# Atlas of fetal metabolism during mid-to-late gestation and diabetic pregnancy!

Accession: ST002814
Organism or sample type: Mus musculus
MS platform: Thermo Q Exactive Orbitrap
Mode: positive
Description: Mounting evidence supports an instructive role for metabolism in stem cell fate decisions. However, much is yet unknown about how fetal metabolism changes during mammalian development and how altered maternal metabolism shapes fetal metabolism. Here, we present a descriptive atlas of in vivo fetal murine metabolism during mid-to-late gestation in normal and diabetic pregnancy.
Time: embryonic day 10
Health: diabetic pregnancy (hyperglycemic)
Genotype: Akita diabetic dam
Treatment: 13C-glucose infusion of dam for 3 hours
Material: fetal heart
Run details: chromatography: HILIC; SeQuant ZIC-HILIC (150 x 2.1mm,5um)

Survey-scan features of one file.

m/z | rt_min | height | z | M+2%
468.3900 | 0.23 | 4.7e3 | - | -
182.1180 | 0.30 | 4.0e3 | - | -
162.1128 | 0.35 | 4.9e3 | - | -
174.1493 | 0.35 | 4.3e3 | - | -
163.0757 | 0.35 | 4.2e3 | - | -
236.0817 | 0.41 | 4.9e3 | - | -
415.0323 | 0.46 | 3.9e3 | - | -
179.1071 | 0.46 | 3.8e3 | - | -
180.0448 | 0.52 | 1.0e4 | - | -
171.1208 | 0.58 | 6.5e3 | - | -
128.0823 | 0.58 | 3.9e3 | - | -
212.1369 | 0.63 | 2.0e4 | - | -
224.0919 | 0.63 | 5.5e3 | - | -
201.1855 | 0.63 | 4.1e3 | - | -
318.9392 | 0.63 | 4.1e3 | - | -
312.1445 | 0.69 | 4.1e3 | - | -
171.1728 | 0.75 | 1.0e4 | - | -
230.2481 | 0.75 | 5.2e3 | - | -
220.1335 | 0.75 | 4.2e3 | - | -
212.0109 | 0.81 | 3.3e4 | - | -
212.1209 | 0.81 | 7.1e3 | - | -
238.1554 | 0.81 | 5.2e3 | - | -
234.1705 | 0.81 | 4.7e3 | - | -
212.0638 | 0.86 | 4.3e4 | - | -
212.0534 | 0.86 | 1.9e4 | - | -
335.1580 | 0.86 | 6.0e3 | - | -
478.0292 | 0.86 | 5.2e3 | - | -
327.0783 | 0.86 | 4.9e3 | - | -
239.1289 | 0.86 | 4.2e3 | - | -
89.1081 | 0.86 | 3.9e3 | - | -
536.1658 | 0.86 | 3.9e3 | - | -
300.9287 | 0.92 | 3.7e3 | - | -
309.1811 | 0.98 | 4.2e3 | - | -
486.2817 | 0.98 | 3.7e3 | - | -
212.0738 | 1.03 | 1.6e4 | - | -
315.1500 | 1.03 | 5.6e3 | - | -
243.1379 | 1.03 | 5.1e3 | - | -
233.9826 | 1.03 | 4.4e3 | - | -
212.0613 | 1.09 | 5.4e4 | - | -
104.0596 | 1.09 | 6.2e3 | - | -
